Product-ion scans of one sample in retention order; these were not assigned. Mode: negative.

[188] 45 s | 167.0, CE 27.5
101.9 1
107.0 3
123.9 49
125.1 2
166.9 100

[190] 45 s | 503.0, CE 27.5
160.9 7
179.0 14
221.1 21
262.3 4
263.0 10
280.3 4
280.9 30
341.1 9
400.9 3
425.0 100
443.0 5
467.0 5
484.8 63

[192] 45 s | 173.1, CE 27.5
131.0 100
156.1 13

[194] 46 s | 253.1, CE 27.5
87.0 7
89.0 34
90.9 10
100.9 49
113.0 26
119.0 45
125.0 5
130.9 15
143.0 45
148.9 7
150.9 14
161.0 58
178.5 14
179.1 100

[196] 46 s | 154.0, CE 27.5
93.1 1
109.0 1
110.1 1
135.9 11
137.0 10
154.1 100

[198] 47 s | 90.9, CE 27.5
59.0 3
71.0 4
88.9 2
91.0 100

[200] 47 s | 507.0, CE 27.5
253.1 100

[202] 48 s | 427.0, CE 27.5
131.1 3
173.1 100

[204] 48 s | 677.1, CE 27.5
221.1 3
280.9 3
323.0 3
341.0 34
383.2 3
424.9 15
485.0 4
503.1 100

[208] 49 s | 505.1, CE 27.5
161.0 6
162.0 3
179.0 32
180.0 14
181.0 2
221.1 6
222.1 4
252.0 2
262.9 3
280.9 5
281.9 5
323.2 27
324.1 42
325.1 4
341.0 48
342.0 100
343.0 5
384.2 4
425.0 6
425.8 22
443.9 7
486.0 8

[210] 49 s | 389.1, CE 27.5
164.9 55
285.0 40
327.9 17
372.0 100

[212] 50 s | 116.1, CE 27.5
116.1 100

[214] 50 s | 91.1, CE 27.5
59.0 6
70.9 9
88.9 4
91.0 100

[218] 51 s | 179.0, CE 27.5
76.9 1
135.9 31
137.0 2
143.0 1
151.1 1
161.1 2
179.0 100

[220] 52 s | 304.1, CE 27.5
110.0 8
149.0 5
178.0 3
180.1 3
222.1 6
224.0 100
225.1 9
260.0 4

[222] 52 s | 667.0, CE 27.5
221.1 3
280.8 2
323.1 6
324.2 4
340.9 58
342.1 14
383.2 3
424.9 17
425.9 5
443.0 3
502.9 100
504.0 36
545.2 6
546.1 3
587.0 8
588.1 5
604.9 15
606.0 8

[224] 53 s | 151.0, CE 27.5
108.0 4
150.9 100

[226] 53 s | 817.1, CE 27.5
323.1 6
340.9 15
425.0 4
503.0 37
545.2 11
587.1 13
604.9 23
665.0 100

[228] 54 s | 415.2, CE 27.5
131.0 4
142.9 16
160.9 16
178.9 100
221.1 16
233.1 2
235.1 12
253.1 31
261.9 33
262.8 8
281.0 4
323.2 5
341.0 6

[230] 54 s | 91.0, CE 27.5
59.0 7
70.9 9
89.0 3
90.9 100

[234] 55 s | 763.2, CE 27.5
221.1 8
281.1 5
311.0 2
323.1 29
340.9 87
342.1 5
346.2 79
347.3 16
383.1 33
424.1 3
424.8 12
425.7 7
442.8 10
485.2 3
501.8 4
503.0 67
503.8 8
545.2 100
546.0 7
583.1 3
587.1 48
588.2 3
601.2 19
604.7 4
648.1 3
665.2 68
666.4 14
703.2 6
744.5 3
745.2 51
746.2 11

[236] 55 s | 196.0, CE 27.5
72.1 2
109.0 2
128.9 2
134.0 7
135.1 35
152.1 53
179.0 100

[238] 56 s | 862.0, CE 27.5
323.1 3
340.9 10
424.8 6
502.5 3
503.2 26
545.3 9
587.1 11
605.0 14
646.9 4
665.1 100

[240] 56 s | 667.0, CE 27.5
221.0 5
280.9 3
323.2 6
324.2 3
341.0 55
342.0 14
383.1 22
384.2 7
413.2 3
424.3 3
425.0 10
425.9 4
442.9 25
443.9 5
485.2 19
486.2 6
503.0 100
504.1 46
545.3 6
546.2 3
587.0 9
588.1 8
604.8 6
606.0 6
647.0 2
648.0 4

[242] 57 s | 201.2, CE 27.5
156.0 100
157.0 3

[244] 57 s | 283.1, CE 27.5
150.9 100
152.0 2

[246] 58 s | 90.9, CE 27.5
59.0 7
71.0 9
89.0 5
91.0 100

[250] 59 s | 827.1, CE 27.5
323.0 95
341.0 10
424.9 3
443.0 5
502.3 4
503.1 45
545.3 21
587.0 40
604.8 17
665.0 100
707.3 26
749.1 41
766.9 21
809.2 6

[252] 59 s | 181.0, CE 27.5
122.1 4
137.1 6
137.9 65
139.0 3
180.9 100

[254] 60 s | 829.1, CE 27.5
323.0 31
324.1 12
340.9 17
342.0 4
424.7 6
425.9 2
442.9 2
503.0 54
504.1 18
545.2 15
546.3 10
586.9 23
588.1 13
604.9 22
605.9 9
665.0 100
666.1 46
707.2 6
708.3 4
749.1 14
750.1 11
766.9 9
768.0 6

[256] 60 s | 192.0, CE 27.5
148.0 100

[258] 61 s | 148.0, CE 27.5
92.0 1
104.0 2
106.0 1
118.9 10
120.0 9
121.0 1
129.0 1
130.1 1
148.0 100

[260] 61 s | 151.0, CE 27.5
50.1 22
100.0 22
121.1 1
122.0 1
136.1 1
151.0 100

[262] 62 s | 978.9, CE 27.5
323.0 3
503.0 3
587.3 3
604.9 5
665.1 23
707.5 3
749.0 7
767.2 5
809.3 4
827.1 100

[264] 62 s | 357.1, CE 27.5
277.0 100
278.1 12

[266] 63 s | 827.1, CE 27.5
323.1 2
340.9 12
383.2 6
443.0 9
485.2 7
503.1 61
545.1 3
586.8 13
604.9 3
665.1 100
707.2 13
749.0 35
767.1 21

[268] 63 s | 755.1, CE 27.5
273.0 6
408.0 100
409.1 9
426.0 7
488.0 4
620.0 2

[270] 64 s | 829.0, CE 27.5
323.1 19
324.2 3
340.9 7
383.2 2
442.8 8
485.1 3
503.0 47
504.0 8
545.2 4
587.0 15
588.2 3
604.8 8
665.1 100
666.1 24
707.3 7
708.4 3
749.0 19
750.2 6
766.9 16
768.2 4

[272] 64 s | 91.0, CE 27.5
59.0 7
70.9 10
88.9 5
91.0 100

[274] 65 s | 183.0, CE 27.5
164.9 100

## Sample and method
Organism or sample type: Rattus norvegicus
Instrument: Thermo Q Exactive Orbitrap
Preparation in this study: Brain hemisphere flash frozen in liquid nitrogen; reversed phase ACE Excel 2 C18-PFP column (100 x 2.1 mm, 2 um); Thermo Q Exactive Orbitrap, positive and negative modes.
This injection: material: brain tissue; method: negative mode, reversed phase C18-PFP; chromatography: Reversed phase; ACE Excel 2 C18-PFP (100 x 2.1mm, 2um)
Dataset: Cocaine administration and withdrawal
Repository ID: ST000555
